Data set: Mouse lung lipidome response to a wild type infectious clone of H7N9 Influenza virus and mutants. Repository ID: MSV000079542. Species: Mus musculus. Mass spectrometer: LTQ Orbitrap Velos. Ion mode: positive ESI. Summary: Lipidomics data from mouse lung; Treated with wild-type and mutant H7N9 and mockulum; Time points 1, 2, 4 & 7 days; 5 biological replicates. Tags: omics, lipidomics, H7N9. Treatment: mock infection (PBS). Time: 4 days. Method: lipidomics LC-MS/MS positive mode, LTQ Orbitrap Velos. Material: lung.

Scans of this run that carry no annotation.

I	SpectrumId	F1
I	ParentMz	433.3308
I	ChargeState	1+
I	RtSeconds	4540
- [289.0063,100]
- [275.0303,96]
- [141.0036,72]
- [127.0550,60]
- [320.8651,41]
- [293.1148,28]
- [85.0822,27]
- [322.8586,27]
- [307.1070,23]
- [148.9233,18]

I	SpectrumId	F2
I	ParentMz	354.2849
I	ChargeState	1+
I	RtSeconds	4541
- [103.0445,100]
- [175.0310,72]
- [337.2100,30]
- [336.4069,7]

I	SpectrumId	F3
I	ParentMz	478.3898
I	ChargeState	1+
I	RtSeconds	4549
- [433.3869,100]
- [460.3351,21]
- [478.3943,16]
- [461.2177,6]

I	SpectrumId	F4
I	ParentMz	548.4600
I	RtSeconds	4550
- [100.1122,100]
- [101.1154,12]
- [530.5018,5]
- [306.1449,4]

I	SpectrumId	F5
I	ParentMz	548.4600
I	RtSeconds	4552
- [530.5383,100]
- [449.3660,46]
- [531.4351,41]
- [448.3759,20]
- [529.7922,17]
- [306.2657,14]
- [475.5180,13]
- [418.3257,12]
- [503.5573,11]
- [512.5279,10]

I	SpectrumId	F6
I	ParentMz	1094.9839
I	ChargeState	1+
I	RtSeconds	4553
- [1078.0691,100]
- [1077.3247,87]
- [537.5173,21]
- [821.8102,18]
- [1076.2542,18]
- [793.7821,17]
- [631.5721,10]
- [603.6603,10]
- [1007.0236,8]
- [1021.1321,7]

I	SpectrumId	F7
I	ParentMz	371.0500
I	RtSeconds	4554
- [329.0432,100]
- [259.1607,83]
- [355.1265,50]
- [353.2277,45]
- [128.9709,25]
- [241.1629,24]
- [195.0499,20]
- [147.1101,20]
- [352.3242,11]
- [311.2724,10]

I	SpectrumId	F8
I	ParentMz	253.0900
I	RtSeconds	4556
- [108.9266,100]
- [168.9839,49]
- [132.9629,24]
- [126.9371,12]
- [116.9680,9]
- [100.1121,8]
- [211.0308,6]
- [109.1012,4]
- [149.1324,4]

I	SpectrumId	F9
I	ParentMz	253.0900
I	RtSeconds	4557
- [210.9602,100]
- [235.1405,59]
- [193.1350,15]
- [195.0210,13]
- [217.1418,13]
- [169.0237,10]
- [207.2138,8]

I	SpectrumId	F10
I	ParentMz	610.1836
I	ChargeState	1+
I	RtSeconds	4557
- [355.0698,100]
- [221.0840,29]
- [285.0096,29]
- [299.0618,18]
- [149.0448,17]
- [281.0510,16]
- [400.9840,12]
- [239.0946,12]
- [100.1122,9]
- [415.0364,9]

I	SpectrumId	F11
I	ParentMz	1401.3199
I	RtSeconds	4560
- [1383.5452,100]
- [1384.3165,66]
- [1341.6854,44]
- [1359.5024,28]
- [1148.5416,27]
- [1346.5071,23]
- [737.8016,19]
- [1215.4523,19]
- [653.7793,18]
- [555.5609,18]

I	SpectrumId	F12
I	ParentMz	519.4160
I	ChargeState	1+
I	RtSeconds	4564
- [501.4383,100]
- [502.3029,26]
- [420.1184,19]
- [461.3250,16]
- [459.3922,14]
- [503.2030,10]
- [443.2615,9]
- [500.4924,7]
- [474.4439,7]
- [431.4171,6]

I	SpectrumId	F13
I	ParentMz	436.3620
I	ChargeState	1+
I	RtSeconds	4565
- [391.2894,100]
- [100.1054,77]
- [418.3985,20]
- [419.3458,9]
- [376.3700,5]
- [323.0223,4]

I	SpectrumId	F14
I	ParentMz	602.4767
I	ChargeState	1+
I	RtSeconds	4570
- [584.5317,100]
- [585.6173,42]
- [156.0302,23]
- [544.4327,16]
- [583.8345,15]
- [567.3914,15]
- [542.4270,14]
- [528.4686,14]
- [503.4081,12]
- [593.4535,11]

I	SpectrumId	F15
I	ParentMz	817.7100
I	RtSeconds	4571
- [183.9969,100]
- [799.6923,52]
- [184.9359,20]
- [800.7501,9]
- [757.7874,6]
- [781.7876,5]
- [186.0459,4]

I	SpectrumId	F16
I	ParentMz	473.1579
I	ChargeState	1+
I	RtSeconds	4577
- [195.0359,100]
- [237.0830,33]
- [116.9681,16]
- [417.2194,9]
- [103.0755,8]
- [361.1552,6]
- [100.1121,4]

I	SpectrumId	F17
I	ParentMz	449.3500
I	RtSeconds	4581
- [291.1082,100]
- [290.1161,98]
- [141.0598,83]
- [431.3438,71]
- [142.0734,68]
- [289.0622,44]
- [309.1220,37]
- [449.3462,29]
- [85.1002,25]
- [308.1410,23]

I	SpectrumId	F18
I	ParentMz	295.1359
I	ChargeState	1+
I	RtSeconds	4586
- [277.2092,100]
- [237.0776,61]
- [235.0804,18]
- [259.1959,17]
- [123.0874,9]
- [278.1054,9]
- [249.2654,9]
- [221.1751,7]
- [183.1091,7]
- [177.1461,7]

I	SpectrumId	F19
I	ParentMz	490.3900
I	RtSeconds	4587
- [391.2609,100]
- [472.3675,92]
- [445.3760,51]
- [473.4495,36]
- [455.3541,17]
- [432.3287,15]
- [430.3841,13]
- [437.3414,6]
- [416.2681,6]
- [427.3821,6]

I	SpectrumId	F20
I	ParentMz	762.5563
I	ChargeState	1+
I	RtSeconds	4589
- [100.1123,100]
- [184.0733,74]
- [551.3284,14]
- [607.3911,12]
- [495.2658,9]

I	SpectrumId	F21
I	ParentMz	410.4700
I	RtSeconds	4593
- [392.3319,100]
- [393.2892,51]
- [100.1214,20]
- [350.3657,19]
- [374.3888,12]
- [217.0876,11]
- [375.2573,11]
- [369.2121,10]
- [365.3521,8]
- [364.4106,8]

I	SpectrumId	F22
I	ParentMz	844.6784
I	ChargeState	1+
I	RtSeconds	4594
- [183.9751,100]
- [826.8037,30]
- [827.8252,17]
- [573.6130,7]
- [659.6839,7]
- [547.5619,6]
- [549.5537,5]
- [599.5477,4]
- [784.8202,4]
- [185.0040,4]

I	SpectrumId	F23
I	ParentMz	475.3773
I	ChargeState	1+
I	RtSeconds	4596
- [419.2686,100]
- [457.5076,64]
- [289.1578,31]
- [307.2551,20]
- [141.1693,18]
- [317.1771,16]
- [303.1312,15]
- [458.3512,14]
- [169.1860,14]
- [99.0752,13]

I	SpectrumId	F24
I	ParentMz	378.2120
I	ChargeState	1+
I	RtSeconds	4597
- [360.2644,100]
- [361.1907,54]
- [318.1999,22]
- [100.1213,18]
- [99.0944,17]
- [333.3036,15]
- [248.1409,14]
- [320.2711,14]
- [359.3455,12]
- [343.2378,12]

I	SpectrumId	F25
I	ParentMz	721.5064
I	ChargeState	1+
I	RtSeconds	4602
- [184.0732,100]
- [185.0769,18]
- [100.1120,15]
- [623.3450,5]
- [549.3121,5]
- [93.9696,4]
- [179.2220,4]
- [632.7363,4]
- [144.1692,4]
- [156.8085,4]

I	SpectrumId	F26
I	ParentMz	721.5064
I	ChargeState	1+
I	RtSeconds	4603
- [703.6299,100]
- [184.0211,27]
- [661.5887,26]
- [704.6252,18]
- [647.5156,12]
- [702.9327,11]
- [663.5337,10]
- [675.7687,9]
- [465.4206,9]
- [685.6372,8]

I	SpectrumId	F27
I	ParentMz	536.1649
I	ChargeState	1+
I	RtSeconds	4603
- [299.0618,100]
- [281.0512,80]
- [149.0448,67]
- [344.9762,34]
- [415.0366,18]
- [167.0554,14]
- [359.0286,13]
- [100.1122,13]
- [221.0842,12]
- [326.9657,12]

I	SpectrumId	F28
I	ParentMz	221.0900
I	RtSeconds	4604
- [221.0879,100]
- [118.9838,33]
- [161.0306,29]
- [179.0412,8]
- [104.9681,4]
- [116.9681,2]
- [132.9994,2]
- [102.9526,1]

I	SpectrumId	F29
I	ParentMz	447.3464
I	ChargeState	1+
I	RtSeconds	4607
- [289.0827,100]
- [141.0532,73]
- [307.1603,30]
- [85.1085,18]
- [99.0947,16]
- [148.9761,6]

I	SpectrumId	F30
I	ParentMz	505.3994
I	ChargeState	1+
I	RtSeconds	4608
- [487.4879,100]
- [445.3357,22]
- [447.2468,20]
- [488.4875,19]
- [469.4356,15]
- [497.0381,15]
- [486.5799,14]
- [283.1239,12]
- [460.4142,10]
- [174.1783,7]

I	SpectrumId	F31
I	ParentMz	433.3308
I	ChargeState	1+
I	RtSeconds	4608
- [275.0649,100]
- [289.0738,91]
- [141.0436,58]
- [127.0146,56]
- [320.8602,41]
- [322.8778,33]
- [85.0956,32]
- [293.0865,29]
- [307.2096,24]
- [148.9936,18]

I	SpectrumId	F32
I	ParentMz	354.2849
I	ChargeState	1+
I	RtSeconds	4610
- [103.0256,100]
- [175.0502,67]
- [337.1779,31]
- [336.2773,9]

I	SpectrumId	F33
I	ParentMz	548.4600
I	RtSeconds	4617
- [530.4667,100]
- [531.3743,54]
- [449.3982,50]
- [488.3244,22]
- [448.4023,17]
- [490.3199,16]
- [503.4351,15]
- [512.5038,14]
- [418.2243,13]
- [475.4717,12]

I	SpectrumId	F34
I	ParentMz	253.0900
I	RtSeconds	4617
- [168.9840,100]
- [108.9266,59]
- [132.9630,18]
- [211.0308,17]
- [126.9371,14]
- [100.1122,7]
- [116.9681,6]
- [195.0359,6]
- [150.9736,5]

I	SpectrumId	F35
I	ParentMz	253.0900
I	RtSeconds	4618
- [210.9325,100]
- [235.1064,56]
- [192.9894,19]
- [194.9783,17]
- [217.1016,11]
- [207.1927,8]
- [168.9330,5]
- [151.0725,4]
- [235.9586,4]

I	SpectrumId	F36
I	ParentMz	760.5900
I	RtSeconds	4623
- [183.9537,100]
- [742.8083,38]
- [281.0655,22]
- [505.1243,21]
- [504.1718,16]
- [503.1269,11]
- [743.7531,11]
- [282.0400,10]
- [283.0678,9]
- [429.0868,7]

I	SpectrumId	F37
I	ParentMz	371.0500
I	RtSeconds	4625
- [259.1538,100]
- [329.0431,87]
- [355.0889,57]
- [353.2975,52]
- [147.0753,27]
- [241.2422,26]
- [129.0835,26]
- [195.0284,17]
- [311.1283,14]
- [352.2783,11]

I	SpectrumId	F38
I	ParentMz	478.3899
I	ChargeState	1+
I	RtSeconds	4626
- [433.3343,100]
- [460.4001,30]
- [461.3773,9]
- [418.2617,4]
- [432.3934,4]

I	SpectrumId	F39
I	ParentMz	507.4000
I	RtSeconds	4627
- [462.4483,100]
- [489.4630,72]
- [461.3215,15]
- [490.4483,12]
- [471.4258,8]
- [447.3624,8]
- [448.3197,8]
- [450.0275,8]
- [449.2556,7]
- [488.4842,6]

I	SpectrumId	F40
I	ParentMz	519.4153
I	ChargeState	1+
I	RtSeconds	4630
- [501.3708,100]
- [502.4493,19]
- [461.3237,18]
- [420.3391,12]
- [483.3941,12]
- [503.1476,11]
- [459.4185,9]
- [474.3398,9]
- [280.9642,8]
- [462.2987,7]

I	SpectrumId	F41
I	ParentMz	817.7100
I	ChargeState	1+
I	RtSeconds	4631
- [183.9881,100]
- [799.8271,32]
- [185.0299,18]
- [799.1891,12]
- [800.7161,8]
- [757.6421,7]
- [632.7209,4]

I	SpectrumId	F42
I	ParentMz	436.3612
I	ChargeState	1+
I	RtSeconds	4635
- [391.2483,100]
- [100.0830,67]
- [418.3332,23]
- [419.3432,11]
- [324.8687,6]
- [322.9745,5]
- [376.2823,4]

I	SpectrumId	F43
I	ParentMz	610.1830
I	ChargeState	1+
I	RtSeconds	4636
- [355.0699,100]
- [285.0098,29]
- [221.0844,28]
- [299.0619,19]
- [149.0449,16]
- [281.0513,15]
- [239.0949,13]
- [400.9850,11]
- [415.0366,10]
- [100.1122,7]

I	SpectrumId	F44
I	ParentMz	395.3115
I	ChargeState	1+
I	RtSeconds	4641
- [377.2983,100]
- [335.1936,19]
- [359.3860,17]
- [378.2101,14]
- [151.1364,14]
- [123.0891,13]
- [351.3623,8]
- [337.2313,8]
- [349.3259,7]
- [193.0405,7]

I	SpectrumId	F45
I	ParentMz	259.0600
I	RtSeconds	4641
- [217.0177,100]
- [156.9605,45]
- [114.9137,32]
- [241.1587,18]
- [175.1112,17]
- [199.1229,16]
- [217.1589,11]
- [175.1484,9]
- [201.1277,8]
- [241.1945,8]

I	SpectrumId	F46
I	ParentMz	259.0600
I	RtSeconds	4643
- [241.1838,100]
- [242.1171,60]
- [199.0833,42]
- [217.1030,41]
- [201.0548,23]
- [223.1717,22]
- [203.1588,19]
- [187.1579,17]
- [213.2071,16]
- [147.0975,10]

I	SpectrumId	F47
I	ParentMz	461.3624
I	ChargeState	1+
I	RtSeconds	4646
- [149.0234,100]
- [100.1122,12]
- [387.1708,10]

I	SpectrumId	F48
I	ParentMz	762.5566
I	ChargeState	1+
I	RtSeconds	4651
- [100.1122,100]
- [184.0732,79]
- [551.3281,16]
- [607.3909,11]
- [495.2660,7]

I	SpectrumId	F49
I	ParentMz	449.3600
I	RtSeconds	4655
- [290.1858,100]
- [291.1661,97]
- [141.0650,88]
- [431.4575,77]
- [142.0775,61]
- [289.2096,45]
- [309.2064,30]
- [308.2660,24]
- [99.1257,24]
- [142.9921,22]

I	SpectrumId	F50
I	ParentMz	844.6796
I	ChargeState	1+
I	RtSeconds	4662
- [183.9482,100]
- [826.8965,26]
- [827.7821,12]
- [826.2205,8]
- [659.7417,5]
- [784.7878,4]
- [547.6107,4]

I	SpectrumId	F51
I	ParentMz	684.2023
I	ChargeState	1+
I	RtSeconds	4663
- [359.0284,100]
- [341.0178,69]
- [149.0448,53]
- [225.0427,44]
- [221.0840,43]
- [285.0097,38]
- [355.0695,30]
- [239.0950,21]
- [299.0621,19]
- [281.0512,18]

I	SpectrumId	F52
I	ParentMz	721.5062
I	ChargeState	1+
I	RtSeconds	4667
- [184.0732,100]
- [100.1122,17]
- [185.0760,14]
- [689.2871,5]
- [328.8213,5]
- [203.8360,5]
- [490.7778,5]
- [516.6743,4]
- [427.3558,4]

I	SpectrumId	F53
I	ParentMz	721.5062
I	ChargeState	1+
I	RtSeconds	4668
- [703.5011,100]
- [661.5203,47]
- [184.0553,25]
- [704.5676,13]
- [663.1036,12]
- [665.4557,11]
- [645.6479,11]
- [591.4640,9]
- [551.5747,8]
- [580.4756,8]

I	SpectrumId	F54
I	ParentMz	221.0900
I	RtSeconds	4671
- [221.0879,100]
- [118.9837,33]
- [161.0306,29]
- [179.0412,8]
- [104.9681,3]
- [132.9993,2]
- [116.9681,2]

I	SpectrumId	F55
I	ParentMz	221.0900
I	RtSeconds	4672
- [203.1282,100]
- [160.9908,40]
- [163.0559,24]
- [179.0585,16]
- [175.0713,15]
- [193.1482,10]
- [137.0632,9]
- [121.0895,9]
- [159.1354,8]
- [151.1549,7]

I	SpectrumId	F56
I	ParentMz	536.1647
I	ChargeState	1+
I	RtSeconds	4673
- [299.0618,100]
- [281.0511,79]
- [149.0448,61]
- [415.0367,39]
- [344.9761,30]
- [167.0554,14]
- [359.0280,14]
- [221.0842,12]
- [223.0634,11]
- [100.1122,10]

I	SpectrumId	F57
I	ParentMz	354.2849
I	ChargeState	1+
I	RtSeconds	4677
- [103.0362,100]
- [175.0612,69]
- [337.1853,32]
- [336.3022,7]

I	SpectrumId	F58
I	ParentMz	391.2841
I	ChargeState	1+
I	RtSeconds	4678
- [148.9617,100]
- [279.1135,100]
- [113.0706,36]
- [260.9899,23]
- [166.9690,22]
- [71.0976,14]
- [373.2625,13]

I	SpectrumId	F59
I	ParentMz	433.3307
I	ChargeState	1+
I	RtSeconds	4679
- [289.1313,100]
- [275.1530,84]
- [141.1009,59]
- [127.0714,56]
- [320.9447,46]
- [322.9476,36]
- [293.1832,25]
- [307.1864,22]
- [415.4355,20]
- [148.9813,18]

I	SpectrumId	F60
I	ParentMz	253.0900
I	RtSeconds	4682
- [168.9841,100]
- [108.9267,46]
- [211.0310,22]
- [132.9630,17]
- [126.9372,12]
- [195.0359,6]
- [100.1123,6]
- [150.9736,6]
- [116.9682,4]
